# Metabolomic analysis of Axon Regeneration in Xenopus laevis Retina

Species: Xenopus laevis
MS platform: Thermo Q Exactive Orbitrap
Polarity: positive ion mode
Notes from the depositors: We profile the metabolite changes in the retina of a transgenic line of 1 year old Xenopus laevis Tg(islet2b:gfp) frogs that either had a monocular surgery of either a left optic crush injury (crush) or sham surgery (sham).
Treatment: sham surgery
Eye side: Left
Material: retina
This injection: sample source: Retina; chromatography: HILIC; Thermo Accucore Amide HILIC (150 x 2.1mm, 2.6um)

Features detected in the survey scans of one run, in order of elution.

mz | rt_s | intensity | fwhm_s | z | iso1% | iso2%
615.325 | 88 | 1.9e5 | 5 | - | - | -
371.091 | 88 | 1.8e5 | 5 | - | - | -
600.466 | 88 | 1.8e5 | 4 | 1 | 33 | -
591.385 | 88 | 1.7e5 | 5 | - | - | -
100.112 | 88 | 1.7e5 | 4 | - | - | -
340.320 | 88 | 1.7e5 | 4 | - | - | -
368.424 | 88 | 1.6e5 | 5 | - | - | -
251.184 | 88 | 1.6e5 | 5 | - | - | -
699.425 | 88 | 1.6e5 | 5 | - | - | -
271.273 | 88 | 1.5e5 | 5 | - | - | -
489.317 | 88 | 1.5e5 | 12 | - | - | -
380.336 | 88 | 1.5e5 | 5 | - | - | -
301.204 | 88 | 1.5e5 | 5 | - | - | -
499.220 | 88 | 1.5e5 | 4 | - | - | -
549.338 | 88 | 1.5e5 | 14 | - | - | -
557.443 | 88 | 1.4e5 | 4 | - | - | -
366.320 | 88 | 1.4e5 | 5 | - | - | -
153.138 | 88 | 1.4e5 | 5 | - | - | -
612.366 | 88 | 1.4e5 | 5 | 1 | 56 | -
394.288 | 88 | 1.4e5 | 5 | - | - | -
285.327 | 88 | 1.4e5 | 5 | - | - | -
524.314 | 88 | 1.3e5 | 4 | - | - | -
91.054 | 88 | 1.3e5 | 8 | - | - | -
669.416 | 88 | 1.3e5 | 4 | - | - | -
459.307 | 88 | 1.3e5 | 5 | - | - | -
387.086 | 88 | 1.3e5 | 4 | - | - | -
352.181 | 88 | 1.3e5 | 5 | - | - | -
523.321 | 88 | 1.3e5 | 4 | - | - | -
111.092 | 88 | 1.2e5 | 5 | - | - | -
132.102 | 92 | 1.3e6 | 4 | - | - | -
365.156 | 92 | 1.2e6 | 4 | 1 | 16 | -
125.107 | 92 | 1.2e6 | 4 | - | - | -
228.268 | 92 | 1.1e6 | 4 | 1 | 13 | -
273.167 | 92 | 1.1e6 | 4 | 1 | 12 | -
144.982 | 92 | 1.1e6 | 4 | - | - | -
321.130 | 92 | 1.1e6 | 4 | 1 | 13 | -
409.182 | 92 | 1.1e6 | 4 | 1 | 17 | -
346.310 | 92 | 1.0e6 | 4 | 1 | 25 | -
118.123 | 92 | 1.0e6 | 4 | - | - | -
220.090 | 92 | 9.8e5 | 4 | - | - | -
